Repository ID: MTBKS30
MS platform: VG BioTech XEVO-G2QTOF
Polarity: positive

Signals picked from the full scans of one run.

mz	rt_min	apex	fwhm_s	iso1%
660.252	4.51	4.0e2	2	-
411.157	4.52	3.7e2	2	-
410.174	4.52	6.0e2	2	-
417.267	4.52	4.1e2	2	-
631.193	4.52	4.6e2	1	-
424.121	4.52	5.0e2	3	-
225.591	4.52	4.1e2	0	-
163.153	4.52	5.2e2	1	-
410.166	4.53	7.8e2	2	42
173.132	4.53	7.3e2	3	17
594.297	4.53	5.8e2	1	29
417.275	4.53	4.0e2	1	-
450.115	4.53	3.6e2	3	-
130.970	4.53	3.4e2	1	-
637.242	4.53	7.7e2	2	-
393.187	4.53	4.4e2	2	34
594.320	4.53	8.7e2	2	-
149.132	4.53	7.9e2	3	-
1018.404	4.53	7.4e2	1	-
135.081	4.53	5.8e2	1	-
163.147	4.53	4.2e2	1	-
777.266	4.53	9.1e2	1	-
410.160	4.53	5.2e2	2	-
393.193	4.53	4.9e2	1	-
193.158	4.54	4.6e2	3	-
411.176	4.54	4.0e2	1	-
1018.432	4.54	5.4e2	2	-
594.309	4.54	5.9e2	1	62
777.257	4.54	7.1e2	2	-
271.063	4.54	5.7e2	1	-
417.274	4.54	3.4e2	1	-
777.247	4.55	8.2e2	1	-
153.089	4.55	3.5e2	1	-
434.107	4.55	4.4e2	1	-
637.235	4.55	4.1e2	1	-
637.273	4.55	3.5e2	1	-
757.205	4.55	3.5e2	2	-
134.106	4.55	4.5e2	1	-
535.102	4.56	6.7e2	1	-
536.118	4.57	4.2e2	1	-
